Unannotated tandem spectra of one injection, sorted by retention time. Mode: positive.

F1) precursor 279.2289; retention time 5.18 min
85.0941 (14), 87.0780 (15), 91.0441 (19), 93.0511 (19)
93.0677 (17), 101.0973 (18), 107.0724 (19), 113.0845 (17)
123.1152 (19), 127.1145 (16), 133.1027 (17), 137.1108 (20)
149.1003 (15), 174.1396 (19), 175.1448 (19), 180.9413 (14)
191.1373 (16), 209.1554 (14), 223.1655 (16), 251.0667 (18)
262.2161 (15), 279.2262 (100)

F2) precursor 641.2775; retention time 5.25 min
189.1042 (7), 278.2171 (6), 293.2080 (6), 295.2243 (11)
296.2237 (8), 309.2050 (6), 325.2028 (9), 330.1604 (7)
330.2220 (6), 330.2669 (20), 331.1837 (32), 331.2701 (6)
332.1986 (7), 335.2169 (100), 336.2259 (14), 337.0982 (13)
338.1063 (8), 339.1438 (6), 369.1957 (7), 453.1497 (7)
639.2736 (8), 639.3478 (6)

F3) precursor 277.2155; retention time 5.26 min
93.0740 (10), 109.1030 (7), 111.0811 (9), 137.0753 (9)
149.1345 (7), 158.9929 (8), 161.1032 (14), 163.1440 (7)
175.1370 (8), 175.1609 (9), 178.0659 (7), 181.0232 (14)
184.0750 (8), 191.1435 (11), 205.1141 (7), 205.1350 (8)
221.1493 (8), 240.0970 (6), 241.1846 (13), 251.2095 (8)
259.2106 (10), 277.2172 (100)

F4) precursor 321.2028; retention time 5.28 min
97.1067 (3), 99.0746 (4), 129.0664 (3), 157.1059 (3)
177.1016 (5), 206.0712 (3), 209.1764 (4), 221.1559 (3)
233.1128 (4), 233.1503 (3), 236.0695 (4), 255.1144 (3)
255.2835 (3), 259.1648 (5), 281.1292 (4), 285.1510 (4)
297.1321 (3), 302.2884 (3), 305.2012 (3), 315.1497 (4)
319.2954 (16), 321.2050 (100)

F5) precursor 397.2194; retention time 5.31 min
93.0619 (10), 97.0284 (11), 160.0587 (14), 173.1323 (11)
195.1350 (13), 200.0753 (11), 200.1763 (11), 226.1786 (15)
236.1397 (11), 239.1549 (16), 247.0992 (11), 293.1321 (13)
309.1917 (11), 321.1883 (11), 333.2692 (11), 337.2045 (11)
343.1985 (14), 369.1803 (17), 380.2143 (12), 395.1680 (18)
395.2840 (13), 397.2188 (100)

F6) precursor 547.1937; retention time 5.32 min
111.1107 (8), 147.1109 (8), 173.1176 (9), 179.0945 (8)
183.0995 (8), 209.1429 (7), 215.1353 (7), 233.0785 (30)
259.1299 (9), 275.1918 (7), 335.2185 (56), 336.2233 (18)
337.1063 (100), 338.0915 (21), 359.1637 (8), 392.1387 (7)
405.2519 (7), 431.2528 (8), 446.2912 (8), 529.2985 (9)
544.3040 (7), 545.3442 (28)

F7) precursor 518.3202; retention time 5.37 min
112.0897 (26), 147.1194 (21), 149.0543 (23), 163.0798 (25)
171.1045 (23), 184.0715 (51), 189.0097 (25), 217.0757 (30)
220.2154 (28), 233.0762 (31), 242.1002 (23), 248.0794 (21)
248.2038 (22), 251.1763 (29), 293.1993 (42), 327.1972 (22)
335.2180 (37), 402.2216 (21), 403.2186 (28), 472.2582 (24)
516.2708 (22), 518.3154 (100)

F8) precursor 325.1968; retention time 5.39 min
93.0674 (29), 95.0676 (32), 95.0848 (53), 97.1043 (28)
99.0655 (24), 168.1030 (27), 183.0943 (27), 189.1150 (56)
191.1167 (26), 233.0424 (26), 259.1630 (27), 265.2280 (33)
273.1820 (45), 280.1960 (26), 283.2568 (26), 291.1524 (47)
291.2007 (100), 309.1965 (28), 309.2549 (33), 309.2907 (25)
323.2124 (39), 325.2005 (69)

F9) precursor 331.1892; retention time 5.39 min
125.0975 (4), 141.0948 (4), 149.0332 (6), 149.0605 (49)
149.1260 (5), 178.1439 (5), 179.1086 (4), 189.0917 (5)
193.0861 (4), 200.1708 (4), 207.1451 (5), 221.1931 (6)
259.2059 (4), 274.1652 (4), 277.2088 (4), 294.2148 (4)
295.2006 (4), 295.2339 (8), 296.2356 (4), 311.2282 (5)
319.1847 (5), 331.1864 (100)

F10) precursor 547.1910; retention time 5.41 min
97.1006 (3), 99.0777 (5), 105.0337 (5), 143.1080 (4)
233.0692 (11), 234.0621 (5), 234.0834 (3), 253.1292 (4)
253.2123 (4), 277.2115 (4), 293.2079 (4), 305.2341 (3)
337.1025 (100), 338.0845 (12), 338.1093 (15), 377.2540 (3)
406.3496 (4), 433.1135 (3), 491.2343 (4), 509.3283 (3)
545.3069 (13), 545.3742 (6)

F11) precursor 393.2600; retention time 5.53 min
130.0615 (3), 149.0155 (3), 151.1143 (3), 170.9973 (3)
189.1142 (3), 197.0895 (3), 201.1526 (3), 202.1414 (4)
206.1330 (2), 207.1292 (3), 227.1315 (4), 241.0941 (3)
277.2070 (3), 295.1945 (4), 309.1910 (3), 337.0987 (4)
357.2130 (2), 373.2372 (5), 377.2844 (2), 378.2558 (3)
391.2219 (4), 393.2576 (100)

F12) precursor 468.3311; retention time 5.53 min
137.1183 (14), 139.0819 (11), 155.1197 (10), 159.0830 (11)
179.1389 (17), 180.1351 (16), 181.1231 (15), 183.0663 (12)
221.1260 (11), 224.1467 (11), 248.1694 (12), 261.1926 (13)
296.1757 (13), 298.2324 (18), 299.2034 (12), 304.2271 (13)
305.1877 (13), 321.2334 (12), 337.1174 (12), 392.2078 (11)
466.2975 (12), 468.3242 (100)

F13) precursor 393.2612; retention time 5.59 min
95.0517 (9), 97.0584 (11), 115.0547 (11), 149.0207 (18)
159.1206 (10), 163.1502 (10), 176.1107 (11), 202.8873 (12)
224.1304 (13), 226.1589 (10), 237.0817 (11), 289.1779 (8)
291.1833 (9), 305.1568 (9), 355.1912 (8), 355.2457 (14)
357.2266 (9), 362.1929 (14), 373.2446 (9), 391.2332 (24)
391.3222 (20), 393.2568 (100)

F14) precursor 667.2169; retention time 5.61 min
99.0561 (8), 125.1002 (7), 139.1107 (7), 182.0604 (7)
227.1126 (8), 233.0660 (8), 257.1706 (8), 306.2127 (7)
311.1995 (8), 337.0535 (14), 337.1027 (100), 337.2136 (8)
337.2365 (14), 338.1096 (21), 351.2090 (15), 353.1783 (13)
353.2314 (13), 355.1821 (9), 355.2084 (9), 365.1302 (7)
369.1798 (7), 665.3638 (18)

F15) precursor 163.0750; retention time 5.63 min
105.0349 (29), 106.0400 (6), 163.0776 (100)

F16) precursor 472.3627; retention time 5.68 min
95.0387 (14), 133.1090 (17), 151.0773 (11), 175.1317 (11)
179.0377 (12), 189.0796 (11), 209.1903 (11), 233.0814 (12)
234.0834 (12), 236.1339 (36), 236.1565 (65), 245.1471 (12)
259.1757 (11), 261.1195 (28), 267.1659 (11), 275.0879 (14)
356.2254 (13), 438.3154 (12), 454.3105 (13), 454.3598 (16)
456.3022 (14), 472.3588 (100)

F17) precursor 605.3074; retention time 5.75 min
129.0721 (5), 173.0370 (6), 179.1073 (7), 261.1092 (17)
265.1436 (6), 274.1898 (5), 291.1298 (6), 291.1919 (18)
292.2057 (11), 312.0821 (5), 333.2022 (20), 337.0974 (100)
337.2060 (8), 337.2377 (11), 338.0966 (21), 365.1425 (23)
440.2097 (6), 491.2566 (5), 586.3898 (6), 602.3940 (7)
603.3256 (6), 603.3979 (11)

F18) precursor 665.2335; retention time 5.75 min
185.1254 (4), 189.0719 (4), 225.1196 (5), 227.1258 (4)
291.1884 (4), 333.2005 (17), 337.1012 (89), 338.0875 (8)
338.1176 (10), 339.1088 (10), 351.0415 (6), 351.1149 (100)
351.2368 (6), 352.1243 (26), 353.0744 (4), 353.1217 (12)
353.2202 (16), 354.2491 (4), 365.1382 (9), 409.1972 (4)
663.3362 (6), 663.4210 (8)

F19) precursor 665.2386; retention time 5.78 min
231.1185 (14), 309.1994 (14), 317.1806 (14), 324.2573 (14)
329.6736 (16), 331.1840 (19), 333.2034 (14), 337.0629 (22)
337.1036 (100), 338.1128 (18), 349.1573 (25), 351.1217 (65)
353.1864 (14), 353.2195 (18), 363.1569 (16), 366.1399 (17)
385.1872 (17), 394.3171 (14), 395.2636 (20), 646.3336 (15)
663.3685 (39), 663.4297 (33)

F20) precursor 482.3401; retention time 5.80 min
106.0687 (9), 139.1144 (8), 161.1386 (10), 169.0858 (10)
211.1196 (10), 231.1272 (10), 233.1520 (8), 272.2164 (8)
275.1964 (8), 293.2139 (15), 295.2245 (10), 308.3020 (8)
310.2381 (10), 311.2142 (12), 313.2617 (9), 337.0981 (8)
342.2266 (8), 349.2431 (10), 447.3211 (9), 465.3178 (16)
480.3078 (10), 482.3466 (100)

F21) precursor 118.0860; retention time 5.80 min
118.0520 (15), 118.0866 (100)

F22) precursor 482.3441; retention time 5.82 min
109.1014 (42), 133.0712 (52), 135.1235 (39), 167.0581 (45)
172.0942 (39), 184.1227 (44), 191.1026 (52), 203.1373 (43)
221.0763 (45), 241.0362 (41), 243.0963 (39), 251.1451 (41)
295.2354 (43), 310.2296 (55), 312.2279 (40), 313.2585 (53)
325.1478 (44), 339.2728 (48), 339.2949 (53), 384.2701 (44)
479.3247 (44), 480.3321 (100)

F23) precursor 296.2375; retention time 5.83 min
93.0682 (17), 95.0639 (22), 107.0749 (17), 119.0851 (31)
124.1198 (17), 125.0503 (25), 137.1304 (18), 163.0759 (19)
170.1278 (20), 173.1332 (17), 189.1083 (21), 190.1831 (15)
210.1891 (17), 272.1441 (18), 277.1572 (19), 277.2158 (100)
278.2099 (31), 279.1358 (15), 279.2049 (33), 279.2311 (49)
288.1557 (18), 296.2345 (44)

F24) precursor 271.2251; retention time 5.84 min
85.0912 (52), 95.0845 (62), 111.0834 (58), 121.0929 (47)
123.1159 (82), 125.0893 (67), 161.0952 (64), 162.1420 (43)
166.1260 (68), 169.1069 (60), 185.0527 (51), 187.0299 (50)
209.1321 (50), 217.1684 (47), 217.1920 (100), 223.1868 (47)
223.2133 (53), 224.2038 (56), 234.1610 (44), 235.2072 (94)
242.1800 (50), 252.2004 (41)

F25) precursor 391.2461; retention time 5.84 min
93.0697 (11), 98.0361 (10), 109.1101 (16), 133.0608 (12)
145.0446 (10), 163.1416 (8), 165.1663 (9), 177.1138 (8)
185.1460 (8), 201.1371 (7), 213.1545 (9), 247.0850 (6)
263.2414 (15), 323.1963 (7), 325.2557 (12), 345.1691 (10)
354.2657 (8), 356.2819 (7), 369.1697 (7), 377.3327 (8)
389.2272 (16), 391.2415 (100)

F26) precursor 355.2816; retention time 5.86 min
93.0699 (28), 123.0482 (31), 136.0425 (23), 148.0619 (26)
161.0278 (26), 162.0836 (28), 169.0373 (24), 175.1248 (23)
195.1467 (29), 217.2019 (25), 221.1853 (26), 233.1101 (24)
243.2151 (24), 245.2289 (60), 263.2216 (25), 331.2892 (27)
332.2297 (25), 337.2788 (55), 353.1451 (24), 353.2229 (33)
353.2606 (30), 355.2773 (100)

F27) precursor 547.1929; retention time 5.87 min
195.1746 (4), 210.1322 (4), 213.0971 (6), 228.1645 (3)
233.0726 (16), 234.0876 (4), 261.1000 (9), 277.0674 (4)
279.1813 (6), 335.2021 (4), 337.0408 (6), 337.1059 (100)
338.0422 (4), 338.1120 (14), 338.1905 (4), 343.2223 (4)
345.2100 (4), 365.1392 (6), 544.3224 (4), 545.2283 (4)
545.3349 (14), 545.4172 (4)

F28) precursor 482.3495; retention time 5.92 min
155.1314 (13), 156.1362 (14), 172.1337 (25), 231.1940 (12)
277.1918 (13), 281.1827 (12), 292.2231 (17), 308.2307 (12)
310.2309 (18), 311.2371 (12), 313.2726 (40), 339.2869 (18)
341.2974 (15), 346.2343 (19), 382.2485 (23), 383.2510 (15)
462.3191 (17), 464.3167 (12), 465.3252 (13), 480.2486 (23)
480.3275 (100), 482.3547 (60)

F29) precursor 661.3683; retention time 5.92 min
197.1903 (6), 211.1452 (6), 277.2148 (7), 319.2254 (9)
331.1844 (6), 336.2356 (6), 349.1829 (6), 349.2231 (7)
351.1516 (6), 363.1709 (6), 363.2029 (10), 363.2477 (18)
364.1714 (6), 364.2314 (11), 364.2557 (10), 365.0355 (6)
365.1328 (100), 366.1362 (27), 367.2238 (7), 659.3763 (6)
659.4103 (9), 659.4446 (8)

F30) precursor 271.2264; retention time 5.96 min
95.0847 (8), 97.1033 (13), 98.0633 (11), 98.9913 (8)
134.1045 (7), 137.1305 (7), 149.0998 (8), 153.1317 (8)
154.1369 (9), 169.1423 (7), 175.1491 (13), 186.1555 (8)
189.1567 (9), 191.0206 (8), 213.1158 (10), 216.1826 (15)
217.1916 (18), 225.2238 (14), 235.1946 (10), 252.2158 (7)
254.2150 (8), 271.2228 (100)

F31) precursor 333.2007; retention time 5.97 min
97.0636 (11), 106.0305 (8), 107.0860 (8), 123.0679 (11)
148.9846 (13), 149.0596 (100), 150.0513 (10), 151.0895 (8)
165.1257 (10), 182.9704 (7), 183.1917 (9), 215.0390 (11)
253.0100 (8), 262.1138 (8), 296.2158 (7), 297.2307 (11)
313.2627 (8), 314.2747 (14), 315.1225 (8), 316.0351 (9)
316.1842 (12), 331.1946 (11)

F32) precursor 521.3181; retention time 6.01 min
165.0997 (23), 175.0939 (24), 181.1111 (22), 185.1146 (25)
186.0560 (24), 189.1160 (39), 195.0908 (22), 208.0537 (28)
227.1602 (22), 277.2058 (22), 279.0899 (25), 331.1886 (24)
337.1067 (21), 373.9626 (24), 403.1566 (27), 422.2480 (27)
505.3066 (30), 505.3546 (21), 518.3881 (24), 519.3014 (100)
519.3871 (22), 521.3145 (67)

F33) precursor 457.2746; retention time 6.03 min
86.0643 (4), 143.0981 (4), 151.1177 (4), 179.1790 (6)
209.0934 (6), 225.1148 (5), 241.2722 (4), 247.0765 (4)
253.1589 (4), 263.2056 (8), 269.0887 (4), 283.2180 (4)
289.1736 (6), 295.2227 (5), 314.2784 (4), 321.1011 (6)
343.2355 (4), 423.3471 (4), 439.3106 (6), 455.3060 (5)
455.3612 (5), 457.2740 (100)

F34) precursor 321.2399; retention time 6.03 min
97.0932 (7), 149.1321 (8), 161.1319 (4), 170.1467 (5)
197.1503 (6), 207.1331 (6), 217.0709 (5), 232.0812 (5)
256.1517 (6), 262.1438 (5), 262.2312 (7), 269.0527 (4)
277.1718 (4), 284.9973 (5), 287.0865 (5), 301.2055 (5)
303.1962 (7), 305.2369 (6), 309.1494 (4), 316.1523 (5)
319.2140 (20), 321.2376 (100)

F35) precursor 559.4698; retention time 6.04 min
141.1018 (59), 147.1197 (46), 177.1638 (53), 227.1296 (54)
233.0804 (66), 245.1456 (43), 261.0882 (68), 261.1077 (86)
277.2325 (58), 280.0816 (50), 293.2152 (48), 301.1503 (47)
307.2656 (62), 315.2001 (48), 317.2162 (47), 335.2155 (43)
403.2920 (55), 540.3796 (43), 542.3091 (45), 544.4839 (49)
545.2988 (46), 559.4655 (100)

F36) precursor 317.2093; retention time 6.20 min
95.0838 (1), 105.0313 (1), 119.0897 (1), 121.1023 (1)
139.1459 (1), 141.1377 (1), 149.0593 (13), 150.0663 (2)
151.0583 (1), 151.0999 (1), 153.1568 (1), 197.0800 (1)
201.1437 (1), 232.2100 (1), 234.2200 (1), 245.2236 (1)
263.2329 (1), 269.2226 (1), 281.2609 (1), 282.2354 (1)
295.1400 (1), 317.2074 (100)

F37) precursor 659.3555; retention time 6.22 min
131.0748 (5), 133.0893 (12), 161.1103 (4), 165.0886 (5)
177.1128 (19), 209.1155 (6), 221.1402 (9), 247.1892 (4)
248.2097 (6), 275.1208 (5), 291.2291 (13), 317.2061 (11)
319.2219 (8), 332.2083 (4), 333.2089 (5), 337.1122 (7)
361.2439 (14), 365.1357 (100), 366.0960 (6), 366.1415 (12)
656.4891 (5), 657.3991 (5)

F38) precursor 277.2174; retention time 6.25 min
91.0544 (69), 95.0842 (49), 109.0971 (89), 122.0987 (90)
129.0955 (90), 137.0974 (71), 145.0740 (64), 175.0219 (56)
175.0992 (56), 177.1247 (30), 179.1241 (100), 179.1413 (66)
191.1333 (47), 195.1002 (67), 222.0809 (76), 231.0936 (57)
231.2157 (31), 259.1553 (51), 259.1813 (52), 259.2112 (55)
271.1053 (53), 273.1315 (56)

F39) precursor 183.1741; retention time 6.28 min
77.0405 (3), 82.0302 (17), 85.0980 (53), 95.0561 (15)
95.0829 (87), 97.1076 (17), 109.0967 (26), 121.1046 (15)
123.1110 (10), 146.0959 (15), 165.0750 (23), 165.0910 (15)
165.1372 (17), 166.0896 (36), 183.1714 (100)

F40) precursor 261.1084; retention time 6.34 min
135.0436 (3), 173.1126 (3), 181.1615 (5), 187.1300 (4)
227.1515 (1), 243.1799 (4), 243.2152 (4), 245.2172 (4)
247.0262 (4), 257.0840 (3), 261.1095 (100)

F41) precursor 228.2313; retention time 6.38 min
116.1054 (13), 127.1059 (7), 135.0829 (2), 149.0652 (5)
149.1140 (8), 186.1096 (7), 186.9685 (7), 209.1525 (11)
211.1581 (7), 228.2281 (100)

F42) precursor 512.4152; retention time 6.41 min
90.0614 (13), 133.0768 (18), 155.1013 (20), 203.1052 (13)
209.0847 (17), 213.1142 (15), 231.1081 (16), 283.2275 (16)
327.2012 (23), 337.2552 (29), 493.3312 (15), 493.3688 (24)
494.2789 (13), 495.2966 (16), 495.3643 (36), 496.3874 (28)
497.3771 (13), 509.3043 (19), 509.3727 (18), 510.2502 (14)
510.3769 (14), 512.4094 (100)

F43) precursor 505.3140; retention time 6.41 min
89.0566 (35), 109.0953 (28), 111.1180 (38), 117.0956 (23)
133.0854 (39), 149.0558 (43), 149.0756 (24), 211.0847 (23)
250.1691 (24), 263.0744 (24), 279.2318 (58), 279.9925 (23)
297.2315 (30), 319.2211 (56), 421.2009 (27), 489.3833 (44)
502.2976 (29), 502.3458 (30), 503.2967 (23), 503.3275 (40)
503.3625 (46), 505.3191 (100)

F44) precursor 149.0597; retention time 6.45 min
105.0369 (27), 149.0603 (100)

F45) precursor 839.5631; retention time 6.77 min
165.1351 (7), 192.0741 (8), 227.1294 (7), 230.1564 (9)
249.1436 (7), 293.2102 (8), 300.2868 (6), 313.0693 (8)
318.2058 (7), 332.3156 (8), 355.2714 (7), 405.2337 (6)
409.2216 (7), 413.2791 (39), 414.2719 (17), 445.2236 (18)
523.2924 (7), 541.3588 (11), 637.1000 (7), 707.4554 (7)
837.4761 (16), 839.5553 (100)

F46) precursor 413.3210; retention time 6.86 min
129.0718 (2), 135.1157 (2), 159.0788 (2), 159.1138 (2)
163.1210 (2), 165.0530 (3), 175.1458 (2), 181.1462 (2)
207.1085 (2), 223.2167 (3), 227.1364 (2), 231.0789 (3)
259.0688 (2), 265.2759 (2), 277.1940 (2), 283.8312 (2)
395.3484 (2), 395.3754 (3), 402.8179 (2), 411.2944 (3)
411.4134 (2), 413.3159 (100)

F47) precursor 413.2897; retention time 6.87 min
95.0356 (2), 108.0493 (2), 112.0474 (2), 125.0990 (3)
139.1089 (2), 148.0643 (3), 157.1115 (3), 165.1629 (2)
171.1234 (2), 187.1132 (2), 195.0592 (2), 231.0201 (2)
246.7945 (2), 251.0920 (2), 293.1675 (2), 295.1477 (2)
296.2346 (2), 297.2344 (2), 299.2545 (2), 366.4368 (2)
411.3682 (2), 413.2933 (100)

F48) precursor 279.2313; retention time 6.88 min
95.0835 (73), 96.0914 (73), 99.0707 (54), 137.1299 (52)
148.0794 (57), 151.1113 (69), 163.1472 (61), 173.1322 (62)
174.1415 (75), 177.1119 (48), 181.1189 (69), 193.1697 (58)
197.1465 (50), 223.1783 (67), 225.1706 (73), 234.1358 (73)
236.1522 (45), 245.2134 (57), 259.1216 (70), 261.2244 (76)
263.1560 (61), 263.2319 (100)

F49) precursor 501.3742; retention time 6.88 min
88.0373 (2), 143.1035 (2), 159.1083 (3), 171.0998 (2)
177.1097 (5), 198.1151 (2), 200.1338 (2), 204.0581 (2)
211.1305 (2), 233.1564 (2), 277.2213 (2), 280.1923 (2)
303.2272 (2), 319.1186 (2), 385.2744 (2), 430.3480 (2)
434.4005 (2), 443.3305 (2), 499.2432 (3), 499.3073 (3)
499.3460 (3), 501.3746 (100)

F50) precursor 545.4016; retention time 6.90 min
95.0830 (2), 201.1628 (2), 227.1292 (3), 233.0745 (2)
241.2100 (2), 245.1382 (3), 263.0556 (4), 283.1508 (2)
298.2752 (4), 319.1118 (2), 337.1116 (9), 338.1216 (2)
375.1418 (3), 431.2322 (3), 487.2475 (3), 487.2966 (3)
501.3172 (2), 509.3312 (2), 525.3702 (2), 526.3962 (2)
543.4025 (3), 545.3943 (100)

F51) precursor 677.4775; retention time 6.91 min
185.1325 (3), 195.0496 (3), 211.0919 (4), 249.1004 (5)
251.1252 (4), 303.2182 (3), 333.1810 (3), 337.1018 (36)
338.0716 (4), 338.1014 (5), 349.2224 (3), 351.2043 (3)
355.2871 (9), 365.1365 (56), 366.1398 (12), 465.3266 (3)
674.4390 (3), 675.3095 (3), 675.3510 (3), 675.4197 (4)
675.4650 (5), 677.4760 (100)

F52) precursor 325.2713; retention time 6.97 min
95.0789 (7), 95.0920 (11), 97.0228 (7), 99.0805 (7)
123.1228 (10), 135.0742 (8), 141.1223 (7), 142.0887 (8)
173.1391 (10), 175.1441 (7), 178.0391 (7), 192.1759 (9)
207.1535 (8), 237.0808 (9), 241.2009 (7), 275.0649 (8)
287.2321 (10), 291.1349 (7), 307.2523 (60), 317.1427 (7)
320.1537 (9), 325.2685 (100)

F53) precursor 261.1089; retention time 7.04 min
216.0665 (5), 261.1090 (100)

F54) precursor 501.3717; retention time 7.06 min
109.1050 (2), 166.0750 (2), 185.1535 (2), 196.1109 (2)
197.1283 (2), 199.1717 (2), 225.1316 (2), 233.0803 (2)
233.1503 (2), 244.0977 (2), 263.2454 (2), 264.2282 (2)
280.1677 (3), 295.2118 (2), 333.1553 (3), 359.3052 (2)
387.2386 (2), 429.4148 (2), 483.3313 (3), 499.3193 (4)
499.3789 (3), 501.3731 (100)

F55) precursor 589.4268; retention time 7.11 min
139.1104 (5), 161.0471 (5), 207.1993 (5), 213.1660 (6)
265.2224 (6), 277.2211 (6), 278.1746 (6), 281.1493 (6)
297.2408 (5), 309.1720 (5), 315.1021 (5), 337.1134 (9)
365.1341 (9), 477.2353 (8), 571.4272 (9), 573.4077 (7)
574.3427 (5), 587.2797 (5), 587.3372 (6), 587.4130 (8)
587.4523 (7), 589.4265 (100)

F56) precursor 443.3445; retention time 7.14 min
149.0607 (3), 164.0848 (3), 165.1306 (3), 173.0978 (7)
173.1194 (3), 231.1345 (4), 234.1324 (3), 248.1795 (4)
257.1848 (3), 261.1088 (4), 275.1527 (4), 285.1855 (4)
300.2208 (3), 320.2233 (3), 380.3543 (3), 389.0672 (3)
405.3289 (4), 407.3245 (4), 425.2404 (4), 441.3424 (3)
441.3844 (4), 443.3429 (100)

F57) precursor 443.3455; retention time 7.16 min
121.0984 (52), 123.0065 (54), 175.1322 (93), 179.0703 (61)
185.1202 (97), 224.0872 (56), 233.0803 (81), 247.1600 (53)
275.1688 (62), 277.1191 (55), 279.2279 (58), 297.1856 (56)
315.0928 (100), 365.3225 (64), 409.3535 (54), 412.3676 (74)
423.3535 (70), 424.3672 (72), 427.2808 (54), 440.8364 (64)
441.2541 (72), 441.3331 (73)

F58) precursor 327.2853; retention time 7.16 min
83.0855 (10), 95.0776 (10), 105.0688 (11), 109.0822 (10)
119.0748 (11), 125.0952 (12), 151.1186 (12), 161.1193 (21)
183.1172 (9), 197.1589 (10), 207.1366 (8), 253.1948 (14)
279.2728 (10), 281.2958 (12), 304.0728 (8), 307.2595 (24)
308.2671 (13), 325.1298 (10), 325.1577 (19), 325.1953 (66)
325.2626 (100), 327.2895 (39)

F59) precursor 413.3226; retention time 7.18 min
91.0516 (2), 95.0842 (2), 99.0798 (2), 109.1022 (4)
139.1080 (2), 143.0882 (2), 148.0605 (2), 153.0972 (3)
163.1404 (2), 174.1332 (2), 177.1163 (2), 189.1172 (3)
199.1488 (2), 242.1305 (3), 277.2235 (3), 313.2125 (2)
329.1806 (2), 353.2543 (3), 397.3130 (3), 411.3090 (3)
411.3634 (22), 413.3196 (100)

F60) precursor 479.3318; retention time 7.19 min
123.0751 (34), 137.1377 (22), 165.0867 (32), 167.0638 (45)
177.1178 (24), 197.0813 (29), 207.0705 (26), 207.0977 (26)
214.0801 (30), 221.1186 (87), 225.1251 (18), 248.2347 (19)
277.1747 (22), 319.2140 (43), 325.2001 (34), 326.1950 (36)
365.2032 (18), 461.3619 (20), 477.2247 (100), 477.3272 (39)
477.3601 (22), 479.3275 (93)

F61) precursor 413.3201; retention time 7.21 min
91.0483 (7), 111.0589 (7), 123.1192 (12), 159.1163 (9)
163.1091 (9), 177.0119 (8), 177.1275 (44), 178.1309 (8)
195.1371 (15), 205.1195 (8), 213.1501 (12), 239.1987 (24)
245.2271 (7), 257.2020 (8), 311.1987 (8), 343.1857 (7)
394.3605 (10), 397.2976 (8), 411.2983 (14), 411.3409 (19)
411.3654 (16), 413.3216 (100)

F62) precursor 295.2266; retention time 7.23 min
95.0875 (23), 109.1006 (35), 135.1215 (20), 137.0795 (25)
139.0926 (20), 141.0908 (19), 163.1154 (25), 166.1317 (21)
179.1435 (20), 189.1150 (81), 195.1411 (39), 237.1814 (20)
237.2212 (22), 238.2147 (25), 249.2079 (20), 251.2426 (35)
255.2272 (23), 276.1599 (19), 277.2164 (100), 278.2285 (20)
279.2231 (22), 293.2240 (19)

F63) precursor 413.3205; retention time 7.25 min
95.0826 (5), 109.1014 (3), 130.0469 (3), 133.0998 (3)
148.0573 (3), 163.1135 (3), 169.0888 (3), 171.1168 (3)
173.1186 (5), 177.1325 (8), 187.1318 (3), 201.1534 (6)
227.1217 (6), 281.2538 (5), 299.2640 (3), 393.3560 (6)
395.3627 (5), 396.3634 (3), 411.2812 (3), 411.3298 (6)
411.3713 (9), 413.3228 (100)

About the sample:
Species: Homo sapiens
Instrument: maXis
Preparation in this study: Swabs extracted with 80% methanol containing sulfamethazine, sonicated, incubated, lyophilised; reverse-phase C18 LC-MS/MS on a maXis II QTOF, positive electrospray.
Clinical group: deceased
Extract: 80% methanol
Material: skin swab
Treatment: decomposition of donor body outdoors
Method: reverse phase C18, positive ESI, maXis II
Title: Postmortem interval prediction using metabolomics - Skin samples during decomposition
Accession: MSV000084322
